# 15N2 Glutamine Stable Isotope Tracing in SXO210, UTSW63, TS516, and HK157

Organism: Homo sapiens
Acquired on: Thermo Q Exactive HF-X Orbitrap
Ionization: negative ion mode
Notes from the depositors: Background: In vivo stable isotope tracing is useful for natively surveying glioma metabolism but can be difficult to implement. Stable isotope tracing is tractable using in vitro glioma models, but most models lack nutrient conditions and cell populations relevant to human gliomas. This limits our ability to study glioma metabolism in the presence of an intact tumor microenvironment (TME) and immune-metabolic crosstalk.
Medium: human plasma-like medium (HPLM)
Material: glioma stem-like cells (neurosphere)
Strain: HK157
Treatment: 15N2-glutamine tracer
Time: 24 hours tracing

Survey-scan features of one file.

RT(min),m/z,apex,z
1.51,348.038,1.3e5,-
1.51,167.994,9.8e4,-
1.51,182.019,8.5e4,-
1.51,379.215,6.8e4,-
1.51,130.957,5.9e4,-
1.51,196.065,5.7e4,-
1.51,184.964,4.9e4,-
1.51,115.920,4.8e4,-
1.51,115.015,4.6e4,-
1.51,154.966,4.5e4,-
1.51,101.042,4.1e4,-
1.51,142.004,4.1e4,-
1.51,174.963,3.8e4,-
1.53,221.082,4.7e5,1
1.53,186.013,3.6e5,-
1.53,248.973,2.7e5,-
1.53,168.985,2.3e5,-
1.53,124.996,1.5e5,-
1.53,133.004,1.5e5,-
1.53,156.005,7.8e4,-
1.53,137.012,7.7e4,-
1.53,143.035,6.3e4,-
1.53,155.947,4.8e4,-
1.53,320.044,3.9e4,-
1.55,159.031,8.8e4,-
1.55,201.113,5.0e4,-
1.55,169.001,3.7e4,-
1.57,181.015,7.4e5,-
1.57,125.025,2.5e5,-
1.57,169.030,2.2e5,-
1.57,195.042,1.9e5,-
1.57,165.013,1.7e5,-
1.57,121.004,1.7e5,-
1.57,270.207,1.5e5,-
1.57,385.111,1.3e5,-
1.57,166.016,9.6e4,-
1.57,127.003,9.6e4,-
1.57,132.020,9.1e4,-
1.57,204.005,8.4e4,-
1.57,255.066,6.7e4,-
1.57,225.111,6.3e4,-
1.57,137.991,6.0e4,-
1.57,125.006,5.6e4,-
1.57,229.112,5.1e4,-
1.57,270.935,5.1e4,-
1.57,200.912,4.6e4,-
1.57,283.177,4.1e4,-
1.57,454.317,3.9e4,-
1.57,145.050,3.8e4,-
1.57,164.049,3.6e4,-
1.58,197.010,3.6e5,-
1.58,168.031,2.2e5,-
1.58,367.052,2.2e5,-
1.58,136.943,2.1e5,-
1.58,167.020,2.1e5,-
1.58,153.020,1.6e5,-
1.58,329.233,1.5e5,-
1.58,218.011,1.1e5,-
1.58,464.314,9.7e4,-
1.58,284.108,8.0e4,-
1.58,177.092,7.8e4,-
1.58,239.095,7.6e4,-
1.58,99.009,6.9e4,-
1.58,124.991,6.4e4,-
1.58,321.220,5.6e4,-
1.58,386.977,5.4e4,-
1.58,225.007,5.2e4,-
1.58,138.941,5.1e4,-
1.58,309.170,4.4e4,-
1.58,155.037,4.4e4,-
1.58,198.965,4.0e4,-
1.58,105.018,4.0e4,-
1.58,116.959,3.9e4,-
1.60,121.031,6.7e5,-
1.60,187.134,1.6e5,-
1.60,143.071,1.4e5,-
1.60,168.994,1.3e5,-
1.60,384.988,9.5e4,-
1.60,185.014,7.4e4,-
1.60,120.038,5.6e4,-
1.60,135.031,5.2e4,-
1.60,131.035,4.7e4,-
1.60,861.549,4.2e4,-
1.60,171.031,3.8e4,-
1.62,185.998,1.1e5,-
1.62,138.002,9.9e4,-
1.62,198.023,7.3e4,-
1.62,214.939,5.2e4,-
1.64,136.991,9.0e4,-
1.64,127.003,8.9e4,-
1.64,229.936,7.5e4,-
1.64,384.957,6.8e4,-
1.64,211.965,6.7e4,-
1.64,222.976,4.8e4,-
1.64,228.983,4.8e4,-
1.66,100.945,4.4e5,-
1.66,126.009,8.7e4,-
1.66,108.983,4.8e4,-
1.66,150.947,4.6e4,-
1.66,344.244,4.4e4,-
1.68,146.966,2.0e5,-
1.68,94.982,9.8e4,-
1.68,94.978,8.1e4,-
1.68,96.985,7.8e4,-
1.68,152.939,5.7e4,-
1.68,108.983,4.2e4,-
1.68,178.963,4.1e4,-
1.70,173.118,1.2e5,-
1.70,185.118,1.0e5,-
1.70,254.961,7.3e4,-
1.70,116.972,6.6e4,-
1.70,237.044,4.1e4,-
1.70,349.022,3.8e4,-
1.72,289.101,3.9e5,-
1.72,173.957,1.9e5,-
1.72,120.035,1.6e5,-
1.72,122.022,7.4e4,-
1.72,367.046,3.9e4,-
1.74,160.010,3.3e5,-
1.74,145.999,2.1e5,-
1.74,224.853,2.1e5,-
1.74,329.190,1.7e5,-
1.74,158.912,9.9e4,-
1.76,200.129,6.8e5,-
1.76,195.079,2.4e5,-
1.76,182.521,1.4e5,-
1.76,166.016,1.3e5,-
1.76,181.035,1.3e5,-
1.76,91.040,6.6e4,-
1.76,137.996,6.4e4,-
1.76,157.050,6.3e4,-
1.76,151.009,6.1e4,-
1.78,238.858,6.1e5,-
1.78,165.979,5.1e5,-
1.78,102.950,4.6e5,-
1.78,235.971,2.2e5,-
1.78,183.926,2.1e5,-
1.78,242.985,1.4e5,-
1.78,224.881,1.4e5,-
1.78,80.965,1.2e5,-
1.78,84.951,1.1e5,-
1.78,224.034,1.1e5,-
1.78,300.891,1.0e5,-
1.78,283.048,9.1e4,-
1.78,77.643,8.2e4,-
1.78,208.000,7.8e4,-
1.78,196.026,7.4e4,-
1.78,212.078,7.2e4,-
1.78,185.923,7.2e4,-
1.78,206.012,7.0e4,-
1.78,181.009,6.2e4,-
1.78,256.086,5.8e4,-
1.78,77.632,5.8e4,-
1.79,82.954,3.9e5,-
1.79,224.855,2.7e5,-
1.79,100.939,2.4e5,-
1.79,116.928,2.3e5,-
1.79,139.938,1.5e5,-
1.79,300.892,1.3e5,-
1.79,351.038,1.2e5,-
1.79,156.998,1.2e5,-
1.79,109.942,1.1e5,-
1.79,255.589,9.1e4,-
1.79,77.969,8.6e4,-
1.79,111.009,8.3e4,-
1.79,160.512,8.1e4,-
1.79,142.051,7.1e4,-
1.79,436.283,6.5e4,-
1.79,621.305,6.0e4,-
1.79,176.994,5.9e4,-
1.79,114.010,5.2e4,-
1.81,213.964,7.2e5,-
1.81,112.985,6.1e5,-
1.81,110.007,1.3e5,-
1.81,174.954,1.3e5,-
1.81,135.915,7.5e4,-
1.81,498.170,5.9e4,-
1.83,480.309,1.0e5,-
1.83,184.963,5.8e4,-
1.83,180.024,4.5e4,-
1.85,185.027,4.6e5,-
1.85,232.924,2.3e5,-
1.85,156.001,1.7e5,-
1.85,115.920,1.2e5,-
1.85,132.923,1.1e5,-
1.85,384.985,8.4e4,-
1.85,195.033,8.3e4,-
1.85,139.007,7.9e4,-
1.85,462.299,6.8e4,-
1.85,185.998,6.7e4,-
1.85,71.014,5.5e4,-
1.87,197.049,2.4e5,-
1.87,87.020,1.1e5,-
1.87,272.032,1.0e5,-
1.87,158.975,7.9e4,-
1.87,291.098,7.0e4,-
1.87,242.247,5.7e4,-
1.87,269.248,5.3e4,-
1.87,187.026,5.2e4,-
1.87,155.037,5.0e4,-
1.87,135.974,4.7e4,-
1.87,122.025,3.6e4,-
1.89,213.024,5.0e5,-
1.89,285.126,4.5e5,1
1.89,96.977,4.0e5,-
1.89,255.088,3.1e5,-
1.89,145.087,2.0e5,-
1.89,184.026,1.5e5,-
1.89,225.149,1.1e5,-
1.89,160.911,8.7e4,-
1.89,761.581,5.3e4,-
1.89,276.613,5.3e4,-
1.89,186.041,5.1e4,-
1.89,137.035,4.6e4,-
1.89,165.041,4.3e4,-
1.89,108.983,4.3e4,-
1.91,307.112,2.7e5,1
1.91,264.158,2.6e5,-
1.91,280.132,1.3e5,-
1.91,160.949,7.6e4,-
1.91,186.077,7.6e4,-
1.91,223.029,5.7e4,-
1.91,159.103,5.7e4,-
1.91,535.123,5.3e4,-
1.91,140.986,5.2e4,-
1.91,478.294,5.0e4,-
1.91,750.545,4.8e4,-
1.91,789.548,4.1e4,-
1.91,112.004,4.0e4,-
1.93,72.993,7.0e5,-
1.93,249.078,2.7e5,2
1.93,160.015,2.2e5,-
1.93,209.030,1.7e5,-
1.93,177.055,1.1e5,-
1.93,213.018,1.0e5,-
1.93,183.013,9.6e4,-
1.93,113.024,8.5e4,-
1.93,225.025,7.3e4,-
1.93,173.118,7.1e4,-
1.93,157.006,7.0e4,-
1.93,599.320,6.7e4,-
1.93,155.947,5.5e4,-
1.93,716.524,5.0e4,-
1.93,102.056,4.3e4,-
1.95,95.980,5.2e5,-
1.95,174.007,3.3e5,2
1.95,101.024,1.5e5,-
1.95,204.005,1.2e5,-
1.95,188.010,5.8e4,-
1.95,233.041,4.9e4,-
1.95,192.005,4.4e4,-
1.95,248.007,4.4e4,-
1.95,221.082,3.9e4,-
1.95,198.014,3.8e4,-
1.95,193.015,3.8e4,-
1.95,213.186,3.6e4,-
1.95,248.152,3.6e4,-
1.97,94.998,2.3e5,-
1.97,125.996,2.1e5,-
1.97,497.167,2.0e5,-
1.97,195.042,1.9e5,-
1.97,163.015,1.5e5,-
1.97,241.039,1.3e5,-
1.97,188.951,9.7e4,-
1.97,173.516,8.2e4,-
1.97,122.022,6.4e4,-
1.97,519.149,6.3e4,-
1.97,93.034,5.8e4,-
1.97,78.967,5.8e4,-
1.97,244.982,5.5e4,-
1.97,113.061,5.1e4,-
1.97,225.007,4.9e4,-
1.97,168.976,4.7e4,-
1.97,194.014,4.0e4,-
1.99,199.007,7.5e5,1
1.99,241.072,6.9e5,2
1.99,116.080,6.3e5,-
1.99,137.024,5.9e5,-
1.99,115.099,2.0e5,-
1.99,224.857,1.0e5,-
1.99,136.044,9.0e4,-
1.99,231.123,8.4e4,-
1.99,247.072,8.4e4,-
1.99,155.035,6.6e4,-
1.99,185.045,6.3e4,-
1.99,185.082,6.2e4,-
1.99,223.098,5.6e4,-
1.99,167.010,5.3e4,-
1.99,154.087,4.8e4,-
2.01,217.026,4.1e5,-
2.01,137.018,3.0e5,-
2.01,190.016,2.1e5,1
2.01,115.053,1.7e5,-
2.01,234.064,1.3e5,-
2.01,249.083,1.2e5,-
2.01,242.070,7.1e4,-
2.01,176.010,7.0e4,-
2.01,299.197,6.1e4,-
2.01,83.025,5.2e4,-
2.01,117.055,4.4e4,-
2.01,261.029,4.4e4,-
2.03,163.076,2.8e5,-
2.03,157.087,1.9e5,-
2.03,255.114,1.3e5,-
2.03,203.056,6.9e4,-
2.03,149.061,6.1e4,-
2.03,79.957,4.6e4,-
2.03,193.026,4.3e4,-
2.03,186.991,4.1e4,-
2.03,154.063,4.0e4,-
2.03,146.024,3.9e4,-
2.03,185.075,3.6e4,-
2.04,391.285,1.4e5,-
2.04,240.101,6.1e4,-
2.04,524.299,5.8e4,-
2.04,110.025,4.8e4,-
2.04,174.963,4.3e4,-
2.04,160.999,3.9e4,-
2.06,185.014,7.2e4,-
2.06,172.015,6.9e4,-
2.06,386.977,6.3e4,-
2.06,95.986,4.5e4,-
2.08,168.985,1.5e5,-
2.08,422.327,8.2e4,-
2.08,90.010,3.7e4,-
2.10,121.040,8.9e4,-
2.12,171.012,6.6e5,-
2.12,224.021,4.9e5,-
2.12,72.009,1.9e5,-
2.12,384.985,1.2e5,-
2.12,134.996,1.1e5,-
2.12,116.959,7.3e4,-
2.12,139.975,5.5e4,-
2.14,148.015,1.5e5,-
2.14,134.047,1.3e5,-
2.14,159.031,1.1e5,-
2.14,199.951,7.5e4,-
2.14,243.016,3.9e4,-
2.14,742.540,3.9e4,-
2.14,296.006,3.8e4,-
2.16,384.959,1.4e5,-
2.16,73.018,7.2e4,-
2.16,349.022,6.1e4,-
2.16,169.001,5.1e4,-
2.16,101.042,5.0e4,-
2.16,168.977,4.8e4,-
2.16,204.970,4.1e4,-
2.18,168.948,2.6e5,-
2.18,124.995,4.1e4,-
2.20,185.998,7.4e4,-
2.22,258.921,8.2e4,-
2.22,135.986,7.2e4,-
2.22,169.000,5.1e4,-
2.22,164.984,3.9e4,-
2.24,125.001,2.6e5,-
2.24,142.004,5.3e4,-
2.24,113.952,3.6e4,-
2.26,168.985,1.7e5,-
2.26,384.957,9.2e4,-
2.26,225.007,5.1e4,-
2.26,278.846,4.1e4,-
2.26,230.913,3.8e4,-
2.28,229.044,9.3e4,-
2.28,273.076,5.2e4,-
2.28,384.990,4.5e4,-
2.28,212.015,3.8e4,-
2.30,384.986,1.1e5,-
2.30,236.861,4.1e4,-
2.32,181.015,7.6e5,-
2.32,73.041,7.6e4,-
2.32,137.996,6.2e4,-
2.32,74.962,5.4e4,-
2.32,143.991,4.3e4,-
2.32,186.991,4.0e4,-
2.32,193.026,3.7e4,-
2.34,214.939,9.2e4,-
2.36,156.991,7.6e5,1
2.36,168.993,1.4e5,-
2.36,94.005,4.7e4,-
2.36,184.984,3.8e4,-
2.37,198.965,4.7e4,-
2.37,174.963,4.6e4,-
2.37,112.051,4.4e4,-
2.39,185.014,6.9e4,-
2.39,229.113,5.9e4,-
2.39,165.041,4.5e4,-
2.39,240.016,4.1e4,-
2.39,156.944,3.7e4,-
2.39,233.154,3.6e4,-
2.41,100.961,2.7e5,-
2.41,164.035,6.5e4,-
2.41,73.018,5.8e4,-
2.41,163.015,5.5e4,-
2.41,134.007,5.3e4,-
2.41,77.014,5.1e4,-
2.41,185.005,4.0e4,-
2.41,71.014,3.9e4,-
2.43,139.007,9.3e4,-
2.43,246.057,6.7e4,-
2.45,225.007,4.1e4,-
